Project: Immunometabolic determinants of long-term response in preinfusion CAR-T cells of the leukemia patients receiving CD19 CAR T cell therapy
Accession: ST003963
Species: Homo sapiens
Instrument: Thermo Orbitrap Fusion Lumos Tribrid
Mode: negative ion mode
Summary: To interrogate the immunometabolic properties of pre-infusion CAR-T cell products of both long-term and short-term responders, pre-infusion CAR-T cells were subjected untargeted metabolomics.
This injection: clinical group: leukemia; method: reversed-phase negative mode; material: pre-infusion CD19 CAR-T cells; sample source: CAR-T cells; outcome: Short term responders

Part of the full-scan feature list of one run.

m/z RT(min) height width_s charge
597.0562 10.14 5.3e4 4 -
198.9841 10.14 5.1e4 42 -
808.3123 10.15 1.3e5 7 -
561.0183 10.15 5.3e4 21 -
504.9932 10.20 5.1e4 3 -
589.0324 10.20 5.1e4 11 -
201.6852 10.21 2.7e5 5 -
312.8366 10.21 6.6e4 14 -
201.9989 10.21 1.2e5 6 -
118.9244 10.22 1.9e5 4 -
117.9193 10.22 1.0e5 87 -
202.0345 10.22 9.0e4 6 -
101.9339 10.23 3.7e5 47 -
145.9239 10.23 3.7e5 129 -
429.1955 10.23 1.5e5 3 -
113.9265 10.23 1.5e5 86 -
128.9288 10.23 1.2e5 74 -
102.9322 10.23 1.1e5 68 -
114.9343 10.24 2.7e5 86 -
133.9239 10.24 2.1e5 128 -
142.9293 10.24 1.5e5 73 -
135.8950 10.24 1.4e5 4 -
130.9292 10.24 8.6e4 76 -
808.2855 10.25 9.6e4 16 -
826.5615 10.27 1.7e5 6 1
722.5144 10.27 1.0e5 7 1
527.0349 10.27 7.2e4 31 -
365.0235 10.27 6.9e4 134 -
577.0323 10.27 5.7e4 17 -
683.0337 10.27 5.3e4 5 -
711.0272 10.28 7.7e4 2 -
229.9981 10.28 6.6e4 70 -
599.0355 10.28 6.4e4 7 -
748.5292 10.28 6.0e4 10 -
224.9993 10.28 5.8e4 17 -
294.9829 10.28 5.3e4 29 -
805.5794 10.28 5.0e4 4 -
605.0054 10.28 5.0e4 4 -
499.0406 10.28 5.0e4 9 -
202.1176 10.29 9.7e4 18 -
609.0182 10.29 6.9e4 20 -
494.9905 10.29 6.8e4 16 -
343.1406 10.29 6.5e4 12 -
202.1262 10.29 6.3e4 12 -
443.0339 10.29 5.5e4 6 -
433.0482 10.29 5.5e4 3 -
637.0113 10.29 5.5e4 15 -
306.9831 10.29 5.1e4 59 -
571.0225 10.29 4.9e4 7 -
498.9838 10.29 4.9e4 9 -
296.9807 10.29 4.9e4 7 -
201.9999 10.31 1.3e5 9 -
201.0003 10.31 6.8e4 63 -
230.9892 10.31 5.7e4 8 -
665.0427 10.33 5.9e4 26 -
562.9955 10.33 5.6e4 9 -
647.0517 10.33 5.4e4 3 -
202.0521 10.36 3.1e5 3 -
293.1797 10.38 7.9e4 15 -
201.9072 10.39 6.8e4 8 -
202.1026 10.41 3.6e5 4 -
202.0441 10.41 2.2e5 5 -
178.2928 10.41 7.5e4 12 -
202.0486 10.42 1.8e5 8 -
202.1120 10.42 1.2e5 6 -
194.9070 10.42 8.8e4 2 -
711.0277 10.42 5.5e4 7 -
277.0104 10.42 5.3e4 9 -
201.6817 10.43 2.5e5 7 -
826.5622 10.45 1.8e5 2 -
428.9813 10.45 4.9e4 7 -
202.0368 10.46 2.3e5 3 -
202.1168 10.46 1.7e5 7 -
270.9817 10.46 5.9e4 17 -
234.9839 10.46 5.3e4 28 -
202.0994 10.48 3.9e5 3 -
808.3126 10.48 1.9e5 16 -
201.9996 10.48 1.9e5 5 -
224.9991 10.48 6.5e4 3 -
411.0271 10.48 5.7e4 35 -
389.0234 10.48 5.7e4 83 -
569.0242 10.48 2.3e5 36 -
533.0062 10.48 2.2e5 40 -
597.0190 10.48 2.1e5 14 -
490.9962 10.48 1.9e5 46 -
601.0309 10.48 1.7e5 30 -
629.0252 10.48 1.6e5 12 -
531.0096 10.48 1.4e5 14 -
615.0467 10.48 1.1e5 23 -
661.0321 10.48 1.1e5 7 -
830.5935 10.48 1.0e5 8 -
305.0236 10.48 1.0e5 36 -
235.0002 10.48 9.8e4 38 -
577.0121 10.48 9.5e4 29 -
613.0131 10.48 9.2e4 4 -
593.0448 10.48 8.6e4 12 -
330.9827 10.48 8.5e4 16 -
236.9963 10.48 8.4e4 34 -
202.9918 10.48 8.2e4 43 -
591.0288 10.48 8.0e4 58 -
573.0198 10.48 7.3e4 37 -
589.0323 10.48 7.1e4 6 -
331.0211 10.48 7.1e4 13 -
748.5293 10.48 7.0e4 3 -
191.1079 10.48 6.8e4 27 -
433.0294 10.48 6.5e4 7 -
669.0181 10.48 6.4e4 6 -
219.0056 10.48 6.3e4 34 -
675.0482 10.48 6.3e4 12 -
505.0314 10.48 6.2e4 8 -
221.0039 10.48 5.9e4 58 -
409.0301 10.48 5.6e4 44 -
429.0370 10.48 5.5e4 57 -
597.0559 10.48 5.3e4 21 -
498.9839 10.48 5.3e4 8 -
571.0224 10.48 5.3e4 9 -
169.0088 10.48 5.3e4 6 -
171.0080 10.48 5.2e4 15 -
201.3521 10.52 2.4e5 4 -
202.8094 10.52 2.2e5 4 -
202.0486 10.52 2.0e5 5 -
224.9964 10.52 7.8e4 40 -
202.1397 10.52 6.7e4 3 -
202.0742 10.52 5.1e4 11 -
202.0452 10.53 1.9e5 7 -
243.0071 10.53 5.0e4 10 -
647.0525 10.54 7.3e4 23 -
234.9839 10.54 5.4e4 7 -
523.0025 10.56 2.1e5 46 -
565.0124 10.56 1.9e5 45 -
579.0284 10.56 1.7e5 40 -
583.0401 10.56 1.4e5 8 -
255.0267 10.56 7.8e4 81 -
675.0469 10.56 7.5e4 3 -
549.0384 10.56 6.7e4 44 -
258.9818 10.56 5.5e4 40 -
391.0205 10.56 5.1e4 5 -
555.0292 10.56 5.1e4 3 -
319.0200 10.56 4.9e4 9 -
643.0412 10.57 1.0e5 13 -
390.9835 10.57 6.7e4 57 -
164.9971 10.57 6.3e4 72 -
370.9783 10.57 6.2e4 31 -
356.9801 10.57 5.4e4 4 -
635.0160 10.59 5.8e4 3 -
312.8366 10.63 7.7e4 26 -
311.0138 10.63 7.3e4 45 -
808.2861 10.63 1.6e5 17 -
201.0718 10.63 1.2e5 8 -
263.0127 10.63 6.8e4 8 -
319.0395 10.63 6.6e4 6 -
369.0363 10.63 5.9e4 64 -
171.0080 10.63 5.5e4 26 -
134.9220 10.63 5.4e4 19 -
499.0408 10.63 4.9e4 6 -
201.3522 10.64 2.5e5 4 -
223.0201 10.64 8.9e4 99 -
201.6810 10.65 2.7e5 3 -
607.0232 10.66 8.9e4 29 -
657.0212 10.66 7.8e4 2 -
254.9875 10.66 6.9e4 43 -
297.0175 10.66 5.1e4 7 -
639.0303 10.68 5.9e4 11 -
483.0276 10.68 5.8e4 26 -
174.9995 10.68 5.7e4 14 -
543.0097 10.69 1.1e5 7 -
198.9841 10.69 5.6e4 38 -
296.9806 10.69 5.1e4 3 -
202.1055 10.70 2.7e5 7 -
549.0183 10.70 1.1e5 25 -
146.9221 10.70 1.1e5 69 -
581.0254 10.70 9.7e4 13 -
414.9841 10.70 7.7e4 48 -
599.0363 10.70 7.3e4 25 -
416.9813 10.70 6.3e4 58 -
353.0243 10.70 6.1e4 71 -
277.0103 10.70 5.4e4 10 -
343.1405 10.71 1.1e5 6 -
101.9339 10.72 3.4e5 71 -
439.0023 10.72 2.4e5 51 -
471.0088 10.72 2.4e5 57 -
466.9966 10.72 2.1e5 57 -
434.9901 10.72 1.9e5 38 -
826.5623 10.72 1.8e5 4 -
587.0149 10.72 1.7e5 33 -
400.9866 10.72 1.3e5 23 -
575.0163 10.72 1.2e5 11 -
743.0351 10.72 1.0e5 8 -
368.9796 10.72 9.9e4 15 -
609.0188 10.72 9.4e4 27 -
577.0325 10.72 8.4e4 23 -
675.0471 10.72 8.0e4 11 -
563.0348 10.72 8.0e4 35 -
457.0310 10.72 8.0e4 17 -
221.0042 10.72 7.5e4 11 -
543.0285 10.72 7.5e4 34 -
669.0182 10.72 7.2e4 6 -
483.0467 10.72 7.2e4 4 -
224.9965 10.72 6.9e4 25 -
715.0403 10.72 6.6e4 8 -
498.9838 10.72 6.5e4 35 -
344.9809 10.72 6.4e4 41 -
285.0172 10.72 6.4e4 66 -
454.9777 10.72 6.2e4 32 -
377.0234 10.72 6.2e4 6 -
330.9830 10.72 6.1e4 20 -
297.0172 10.72 6.0e4 6 -
270.9817 10.72 5.9e4 20 -
462.9848 10.72 5.8e4 36 -
464.9815 10.72 5.8e4 20 -
657.0583 10.72 5.6e4 6 -
356.9805 10.72 5.4e4 31 -
196.9861 10.72 5.3e4 9 -
433.0482 10.72 5.3e4 6 -
258.9818 10.72 5.2e4 52 -
202.0364 10.74 3.0e5 3 -
555.0085 10.74 2.2e5 48 -
617.0258 10.74 9.4e4 33 -
689.0274 10.74 8.4e4 10 -
317.0237 10.74 6.8e4 22 -
579.0084 10.74 6.1e4 5 -
536.9994 10.74 5.5e4 11 -
649.0340 10.74 5.5e4 8 -
725.0438 10.75 7.4e4 9 -
589.0128 10.75 5.3e4 5 -
202.0484 10.79 2.6e5 2 -
191.1079 10.81 7.0e4 8 -
185.9117 10.81 6.7e4 19 -
394.9782 10.84 5.5e4 14 -
202.1056 10.87 2.7e5 7 -
202.0517 10.89 3.5e5 4 -
697.0474 10.89 6.0e4 13 -
571.0228 10.89 5.9e4 4 -
775.0387 10.89 5.1e4 4 -
697.0130 10.89 4.9e4 4 -
136.8920 10.90 2.0e5 4 -
202.1123 10.90 1.8e5 4 -
135.8951 10.90 9.7e4 3 -
725.0435 10.92 6.3e4 8 -
657.0203 10.93 7.6e4 19 -
715.0377 10.93 5.0e4 7 -
665.0072 10.93 4.9e4 4 -
202.1025 10.94 3.5e5 6 -
134.0475 10.94 2.5e5 29 -
201.6873 10.94 1.9e5 3 -
808.2858 10.94 1.2e5 13 -
633.0370 10.94 1.2e5 40 -
202.1249 10.94 1.1e5 11 -
693.0372 10.94 1.1e5 16 -
665.0426 10.94 9.5e4 15 -
607.0232 10.94 8.8e4 10 -
639.0301 10.94 8.5e4 8 -
701.0247 10.94 7.9e4 9 -
589.0327 10.94 7.2e4 4 -
627.0302 10.94 6.7e4 19 -
591.0096 10.94 6.1e4 15 -
379.0208 10.94 5.4e4 10 -
727.0233 10.94 5.3e4 9 -
491.0345 10.94 4.9e4 29 -
202.1119 10.98 1.2e5 4 -
202.4717 11.01 2.1e5 4 -
202.1151 11.01 1.1e5 13 -
201.3517 11.02 1.9e5 4 -
202.1089 11.02 1.6e5 3 -
201.9994 11.02 1.1e5 6 -
118.9271 11.03 9.6e4 19 -
667.0236 11.05 6.5e4 11 -
637.0119 11.06 9.9e4 23 -
392.9808 11.06 8.3e4 21 -
452.9813 11.06 7.4e4 44 -
715.0384 11.06 6.5e4 5 -
747.0440 11.06 6.3e4 9 -
542.9901 11.06 5.2e4 11 -
599.0153 11.10 8.1e4 20 -
793.0303 11.10 6.1e4 8 -
551.0152 11.10 5.2e4 4 -
464.9810 11.10 5.1e4 11 -
619.0209 11.11 1.7e5 17 -
615.0093 11.11 1.5e5 18 -
559.0031 11.11 9.0e4 18 -
743.0333 11.11 8.9e4 6 -
595.0231 11.11 8.7e4 33 -
625.0129 11.11 8.6e4 17 -
707.0175 11.11 8.3e4 7 -
826.5615 11.11 8.0e4 7 -
733.0296 11.11 7.1e4 8 -
536.9994 11.11 6.9e4 17 -
552.9926 11.11 6.6e4 22 -
609.0190 11.11 6.6e4 11 -
431.0328 11.11 6.6e4 7 -
620.9994 11.11 6.2e4 11 -
581.0257 11.11 5.8e4 12 -
695.0178 11.11 5.7e4 7 -
202.1261 11.11 5.7e4 10 -
589.0129 11.11 5.6e4 7 -
483.0277 11.11 5.5e4 10 -
282.9819 11.11 5.2e4 3 -
591.0294 11.11 5.1e4 22 -
631.0034 11.11 5.0e4 12 -
685.0130 11.11 4.9e4 5 -
808.3126 11.17 1.4e5 7 -
201.9987 11.17 1.2e5 2 -
202.1182 11.17 9.0e4 6 -
202.0316 11.23 1.1e5 3 -
224.9963 11.23 5.1e4 5 -
725.0442 11.27 5.8e4 6 -
431.0327 11.27 5.3e4 6 -
202.1025 11.29 3.5e5 6 -
202.0515 11.29 2.9e5 7 -
201.9989 11.29 2.0e5 3 -
202.1135 11.29 1.9e5 5 -
605.0058 11.29 1.4e5 7 -
647.0163 11.29 1.3e5 7 -
683.0323 11.29 1.2e5 5 -
651.0278 11.29 1.2e5 10 -
669.0179 11.29 1.2e5 9 -
679.0218 11.29 1.2e5 5 -
711.0274 11.29 1.0e5 11 -
715.0391 11.29 9.6e4 7 -
579.0090 11.29 9.2e4 8 -
593.0070 11.29 9.1e4 15 -
201.0734 11.29 8.9e4 9 -
826.5626 11.29 8.7e4 6 -
727.0258 11.29 8.6e4 6 -
577.0327 11.29 7.9e4 6 -
793.0303 11.29 7.9e4 8 -
599.0161 11.29 7.8e4 3 -
552.9928 11.29 7.6e4 7 -
621.0003 11.29 7.4e4 14 -
811.0235 11.29 7.4e4 6 -
807.0463 11.29 7.3e4 7 -
609.0194 11.29 7.1e4 11 -
747.0455 11.29 6.8e4 5 -
178.2928 11.29 6.6e4 6 -
765.0336 11.29 6.5e4 7 -
568.9873 11.29 6.3e4 26 -
663.0110 11.29 6.3e4 6 -
418.9783 11.29 5.8e4 7 -
610.9962 11.29 5.7e4 4 -
591.0099 11.29 5.7e4 9 -
588.9928 11.29 5.6e4 8 -
520.9866 11.29 5.5e4 43 -
464.9814 11.29 5.5e4 3 -
221.0037 11.29 5.3e4 12 -
357.0171 11.29 5.2e4 23 -
543.0285 11.29 5.2e4 15 -
557.0266 11.29 5.2e4 7 -
440.9808 11.29 5.1e4 8 -
556.9872 11.29 5.1e4 4 -
479.0344 11.29 5.1e4 12 -
466.9788 11.29 5.0e4 3 -
717.0212 11.29 4.9e4 7 -
202.0992 11.30 2.9e5 7 -
733.0311 11.30 7.5e4 6 -
653.0077 11.30 5.9e4 12 -
697.0465 11.30 5.4e4 9 -
202.4752 11.32 3.4e5 7 -
224.9963 11.32 6.2e4 3 -
667.0238 11.32 6.1e4 19 -
589.0130 11.32 5.9e4 10 -
467.0345 11.32 5.5e4 5 -
404.9808 11.32 5.1e4 9 -
118.9271 11.35 1.0e5 14 -
202.1026 11.36 3.4e5 3 -
202.1087 11.36 2.9e5 3 -
808.2857 11.36 1.4e5 22 -
425.0242 11.36 5.2e4 16 -
178.2919 11.37 6.9e4 5 -
202.0994 11.39 3.1e5 4 -
202.1152 11.39 8.0e4 8 -
118.9269 11.41 7.7e4 3 -
645.0211 11.43 6.4e4 18 -
201.9995 11.51 1.4e5 4 -
202.0388 11.51 1.1e5 11 -
134.9220 11.51 4.9e4 20 -
202.4719 11.52 1.5e5 4 -
202.1118 11.52 9.8e4 4 -
698.9117 11.52 8.4e4 9 -
811.0227 11.52 5.4e4 6 -
594.4125 11.53 1.7e5 9 -
216.8540 11.53 1.5e5 3 -
194.9069 11.53 1.1e5 3 -
793.0306 11.53 6.0e4 15 -
554.9899 11.53 5.3e4 6 -
695.0171 11.53 5.2e4 3 -
564.9932 11.53 4.9e4 3 -
114.9343 11.55 1.8e5 32 -
202.0551 11.57 3.2e5 8 -
558.9840 11.57 6.2e4 8 -
201.0731 11.57 5.8e4 7 -
191.1079 11.60 6.1e4 44 -
286.9769 11.60 5.0e4 4 -
178.2914 11.63 1.1e5 3 -
507.0284 11.63 5.3e4 10 -
253.0106 11.64 7.1e4 16 -
202.0518 11.65 3.3e5 5 -
808.3126 11.65 2.6e5 12 -
202.0392 11.65 1.9e5 4 -
761.0243 11.65 1.0e5 15 -
622.9964 11.65 9.9e4 10 -
